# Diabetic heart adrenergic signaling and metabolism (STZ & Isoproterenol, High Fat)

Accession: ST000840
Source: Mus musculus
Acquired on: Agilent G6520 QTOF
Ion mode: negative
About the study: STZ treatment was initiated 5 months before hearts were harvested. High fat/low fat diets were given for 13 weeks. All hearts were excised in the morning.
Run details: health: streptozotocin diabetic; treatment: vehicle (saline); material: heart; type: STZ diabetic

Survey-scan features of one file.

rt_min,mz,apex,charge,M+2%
9.22,680.895,9.1e2,-,-
9.24,643.986,4.4e3,1,-
9.24,328.947,4.4e3,-,-
9.24,477.936,3.5e3,-,-
9.24,790.978,2.6e3,-,-
9.24,180.012,1.1e3,-,-
9.24,286.088,1.0e3,-,-
9.24,1063.911,9.3e2,-,-
9.26,754.074,3.1e3,-,-
9.26,461.019,3.0e3,-,-
9.26,901.066,1.3e3,-,-
9.26,922.122,1.3e3,-,-
9.26,274.165,1.0e3,-,-
9.26,682.884,9.6e2,-,-
9.26,995.947,8.1e2,-,-
9.27,321.070,4.2e3,-,-
9.27,572.459,1.5e3,-,-
9.27,533.896,1.5e3,-,-
9.27,599.478,1.3e3,-,-
9.27,327.215,1.2e3,-,-
9.27,615.050,1.1e3,-,-
9.27,848.935,1.0e3,-,-
9.27,469.078,1.0e3,-,-
9.27,636.106,9.2e2,-,-
9.27,518.974,8.9e2,-,-
9.29,775.130,2.9e3,1,22
9.29,812.031,2.0e3,-,-
9.29,701.943,1.6e3,-,-
9.29,535.894,1.1e3,-,-
9.29,814.031,1.1e3,-,-
9.29,227.187,9.8e2,-,-
9.29,289.037,9.4e2,-,-
9.29,630.135,8.9e2,-,-
9.29,1125.610,8.7e2,1,-
9.29,833.513,8.4e2,-,-
9.31,386.905,1.3e3,-,-
9.31,703.941,1.1e3,-,-
9.31,871.989,1.0e3,-,-
9.31,276.051,9.6e2,-,-
9.32,722.997,1.9e3,-,-
9.32,175.077,1.7e3,-,-
9.32,556.948,1.7e3,-,-
9.32,489.118,1.6e3,-,-
9.32,869.987,1.3e3,-,-
9.32,943.172,1.2e3,-,-
9.32,770.484,1.1e3,-,-
9.32,67.025,1.1e3,-,-
9.32,476.056,9.9e2,-,-
9.32,146.164,9.3e2,-,-
9.34,833.086,2.1e3,1,60
9.34,650.119,2.0e3,-,-
9.34,645.983,1.7e3,-,-
9.34,379.027,1.4e3,-,-
9.34,893.045,1.2e3,-,-
9.34,891.042,1.2e3,-,-
9.34,388.904,1.1e3,-,-
9.34,1001.131,1.0e3,-,-
9.34,964.224,9.0e2,-,-
9.36,686.094,4.4e3,-,-
9.36,598.474,2.8e3,-,-
9.36,688.092,2.4e3,-,-
9.36,750.514,2.0e3,-,-
9.36,354.016,1.9e3,-,-
9.36,600.474,1.3e3,-,-
9.36,794.530,1.2e3,-,-
9.36,896.567,8.2e2,-,-
9.36,1059.086,8.1e2,-,-
9.37,520.046,3.5e3,-,-
9.37,576.004,3.5e3,-,-
9.37,554.951,2.3e3,-,-
9.37,395.091,1.8e3,-,-
9.37,519.060,1.7e3,-,-
9.37,364.106,1.6e3,-,-
9.37,724.995,1.6e3,-,-
9.37,701.452,1.5e3,-,-
9.37,510.171,1.4e3,-,-
9.37,700.461,1.3e3,-,-
9.37,817.240,9.5e2,-,-
9.39,482.141,3.7e3,-,-
9.39,578.000,2.7e3,1,25
9.39,409.955,2.7e3,-,-
9.39,796.183,2.3e3,-,-
9.39,744.051,2.1e3,-,-
9.39,329.072,1.9e3,-,-
9.39,650.191,1.8e3,-,-
9.39,400.084,1.6e3,-,-
9.39,776.527,1.3e3,-,-
9.39,912.096,1.3e3,-,-
9.39,914.096,1.1e3,-,-
9.39,876.139,8.7e2,-,-
9.40,429.012,4.2e3,-,-
9.40,283.250,2.6e3,-,-
9.40,671.171,2.2e3,-,-
9.40,765.106,1.6e3,-,-
9.40,767.099,1.2e3,-,-
9.40,738.479,1.0e3,-,-
9.40,856.136,9.7e2,-,-
9.40,568.128,8.5e2,-,-
9.40,433.005,8.3e2,-,-
9.40,169.039,8.3e2,-,-
9.42,707.149,3.4e3,1,37
9.42,407.958,3.1e3,-,-
9.42,561.083,3.1e3,-,-
9.42,232.035,2.1e3,-,-
9.42,504.056,2.1e3,-,-
9.42,746.049,2.0e3,-,-
9.42,150.009,1.6e3,-,-
9.42,504.121,1.5e3,-,-
9.42,351.024,1.3e3,-,-
9.42,1022.183,1.3e3,-,-
9.42,804.006,1.1e3,-,-
9.42,875.195,1.1e3,-,-
9.42,203.135,9.6e2,-,-
9.42,248.960,9.6e2,-,-
9.42,144.057,9.0e2,-,-
9.42,818.176,8.9e2,-,-
9.42,782.950,8.4e2,-,-
9.42,577.012,8.3e2,-,-
9.42,306.982,8.2e2,-,-
9.42,1036.574,8.1e2,-,-
9.44,599.056,2.3e3,-,-
9.44,280.223,1.7e3,-,-
9.44,263.016,1.5e3,-,-
9.44,196.059,1.5e3,-,-
9.44,687.093,1.2e3,-,-
9.44,400.079,1.2e3,-,-
9.44,183.006,1.1e3,-,-
9.44,655.018,1.1e3,-,-
9.44,308.015,1.0e3,-,-
9.44,802.009,9.4e2,-,-
9.45,525.107,3.4e3,1,-
9.45,597.059,3.4e3,-,-
9.45,228.054,2.5e3,-,-
9.45,260.966,1.9e3,-,-
9.45,563.078,1.3e3,-,-
9.45,309.053,1.3e3,-,-
9.45,657.012,1.0e3,-,-
9.45,970.052,8.1e2,-,-
9.47,547.084,1.9e3,-,-
9.47,172.051,1.8e3,-,-
9.47,729.128,1.4e3,-,-
9.47,570.257,1.3e3,-,-
9.47,467.913,1.1e3,-,-
9.47,693.152,1.0e3,-,-
9.47,465.916,1.0e3,-,-
9.47,897.169,9.0e2,-,-
9.47,930.531,8.5e2,-,-
9.49,431.009,3.0e3,-,-
9.49,540.030,2.1e3,-,-
9.49,488.965,1.5e3,-,-
9.49,656.551,1.5e3,-,-
9.49,262.964,1.5e3,-,-
9.49,542.023,1.2e3,-,-
9.49,282.238,1.1e3,-,-
9.49,417.075,8.5e2,-,-
9.49,621.039,8.4e2,-,-
9.49,691.936,8.2e2,-,-
9.50,415.018,2.9e3,1,-
9.50,450.993,1.9e3,-,-
9.50,708.077,1.3e3,-,-
9.50,751.517,1.2e3,-,-
9.50,149.025,1.0e3,-,-
9.50,668.549,8.3e2,-,-
9.50,605.040,8.2e2,-,-
9.52,590.228,2.0e3,-,-
9.52,504.051,1.8e3,-,-
9.52,486.971,1.5e3,-,-
9.52,635.958,1.2e3,-,-
9.52,306.986,1.1e3,-,-
9.52,915.528,8.5e2,-,-
9.54,226.988,3.2e3,-,-
9.54,397.052,2.9e3,-,-
9.54,463.024,2.1e3,-,-
9.54,455.010,1.9e3,-,-
9.54,206.005,1.8e3,-,-
9.54,583.064,1.4e3,-,-
9.54,452.992,1.3e3,-,-
9.54,619.040,1.3e3,-,-
9.54,474.975,1.0e3,-,-
9.54,633.962,1.0e3,-,-
9.54,597.984,9.0e2,-,-
9.55,103.033,4.0e3,-,-
9.55,264.983,3.7e3,-,-
9.55,289.031,1.4e3,-,-
9.55,266.982,1.3e3,-,-
9.55,556.950,1.2e3,-,-
9.55,336.007,9.9e2,-,-
9.55,417.015,9.6e2,-,-
9.55,544.045,8.6e2,-,-
9.57,371.983,3.0e3,-,-
9.57,429.939,1.3e3,-,-
9.57,266.979,1.2e3,-,-
9.57,562.010,1.2e3,-,-
9.57,373.981,1.1e3,-,-
9.57,271.986,8.4e2,-,-
9.57,309.055,8.2e2,-,-
9.59,411.970,1.5e3,-,-
9.59,896.561,1.3e3,-,-
9.59,472.975,1.1e3,-,-
9.59,560.965,1.0e3,-,-
